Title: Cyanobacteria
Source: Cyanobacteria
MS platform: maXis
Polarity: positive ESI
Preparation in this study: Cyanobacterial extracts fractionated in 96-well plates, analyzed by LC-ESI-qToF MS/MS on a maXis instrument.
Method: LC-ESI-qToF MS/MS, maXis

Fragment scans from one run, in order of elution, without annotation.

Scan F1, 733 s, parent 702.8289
(158.964 3816),
(226.951 9862),
(362.926 3884),
(401.232 1227),
(430.914 9999),
(498.898 1976),
(566.892 3508),
(631.488 1721),
(698.987 1533),
(699.665 1312)

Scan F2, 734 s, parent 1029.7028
(226.951 7391),
(400.172 3389),
(430.931 4389),
(759.555 5334),
(915.640 3445),
(959.684 3335),
(967.727 4668),
(969.740 3445),
(1026.780 5780),
(1027.750 9999)

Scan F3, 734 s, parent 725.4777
(226.953 723),
(313.274 465),
(362.921 432),
(456.843 424),
(647.554 573),
(657.498 615),
(685.436 9999),
(686.440 6552),
(687.437 1345),
(721.538 548)

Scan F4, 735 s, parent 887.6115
(158.967 2821),
(226.953 3041),
(664.400 2194),
(749.495 3072),
(775.533 9999),
(776.536 5299),
(829.673 2101),
(884.597 2132),
(885.558 2476),
(885.654 7242)

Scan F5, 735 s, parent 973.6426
(226.952 9309),
(287.083 2644),
(305.102 3253),
(333.097 3227),
(334.098 2672),
(351.106 9999),
(362.927 3041),
(702.859 4099),
(913.667 3094),
(971.686 3094)

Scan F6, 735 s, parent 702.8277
(158.964 6362),
(226.952 8764),
(294.934 1060),
(361.143 1250),
(362.924 5014),
(363.940 981),
(430.915 9999),
(498.903 2025),
(567.898 1329),
(631.482 1693)

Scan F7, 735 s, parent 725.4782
(252.876 698),
(285.239 707),
(647.550 554),
(685.435 9999),
(686.436 5927),
(687.273 574),
(687.441 1243),
(687.524 717),
(688.440 765),
(721.464 669)

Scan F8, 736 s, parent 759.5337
(158.972 1367),
(226.951 1237),
(492.332 1453),
(535.322 2705),
(536.323 1338),
(647.448 9999),
(648.453 3236),
(756.527 1986),
(757.028 3280),
(757.537 1165)

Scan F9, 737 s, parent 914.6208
(158.967 9271),
(263.090 9999),
(305.095 6906),
(466.540 9906),
(467.544 9906),
(745.484 8269),
(802.550 8269),
(858.610 6637),
(910.716 5816),
(911.600 9090)

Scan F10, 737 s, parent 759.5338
(423.203 2117),
(492.334 2564),
(535.326 6408),
(647.450 9999),
(648.455 2602),
(650.456 1806),
(756.527 3243),
(757.023 6819),
(757.547 2233),
(757.613 1845)

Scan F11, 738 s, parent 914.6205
(217.084 3314),
(226.950 9999),
(287.087 3678),
(351.110 4247),
(466.534 8649),
(805.495 5489),
(805.551 4194),
(806.520 3418),
(857.604 5851),
(911.666 6006)

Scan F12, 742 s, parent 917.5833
(158.962 4465),
(261.117 2627),
(351.108 4012),
(362.924 3278),
(466.535 3617),
(745.483 2656),
(857.616 4774),
(913.665 2685),
(914.669 9999),
(915.678 5624)

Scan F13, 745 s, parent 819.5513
(158.966 1697),
(226.949 1800),
(362.920 1636),
(705.451 2271),
(706.518 1677),
(707.458 3804),
(707.553 1697),
(749.503 1636),
(750.505 1534),
(817.573 9999)

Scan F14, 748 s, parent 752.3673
(362.929 1205),
(693.346 1064),
(709.377 9999),
(710.386 4174),
(711.379 7333),
(712.385 3403),
(713.390 912),
(749.493 1450),
(750.414 889),
(750.489 1462)

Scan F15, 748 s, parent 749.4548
(142.939 597),
(158.964 765),
(226.949 958),
(693.346 791),
(709.378 9999),
(710.380 3813),
(711.380 4199),
(712.380 2549),
(746.803 703),
(747.542 615)

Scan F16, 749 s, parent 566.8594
(158.963 5234),
(226.951 9999),
(294.933 2290),
(362.925 7670),
(363.925 1229),
(427.776 950),
(430.913 5771),
(431.918 1080),
(520.568 1340),
(564.600 1360)

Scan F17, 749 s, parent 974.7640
(226.952 9999),
(351.109 1599),
(362.925 2060),
(402.143 1367),
(430.911 3249),
(466.531 1811),
(566.879 1634),
(702.861 1705),
(914.639 1776),
(971.675 1225)

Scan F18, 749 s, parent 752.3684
(226.952 1304),
(655.330 749),
(695.344 796),
(709.376 9999),
(710.382 4958),
(711.375 8178),
(712.383 2341),
(713.380 831),
(749.501 2629),
(750.491 1257)

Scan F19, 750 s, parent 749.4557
(226.948 1252),
(362.929 700),
(685.419 755),
(693.343 746),
(709.376 9999),
(710.381 3637),
(711.377 3986),
(712.390 1684),
(746.849 1445),
(747.590 672)

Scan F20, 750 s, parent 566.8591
(158.963 3105),
(226.950 9999),
(294.937 2790),
(362.857 732),
(362.924 9530),
(363.926 1288),
(430.912 7348),
(431.926 934),
(498.898 909),
(564.621 795)

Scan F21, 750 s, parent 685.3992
(158.965 8206),
(158.984 4719),
(235.131 9999),
(301.210 5280),
(344.226 4719),
(430.913 7527),
(480.895 4719),
(498.889 5844),
(592.780 4944),
(618.894 5055)
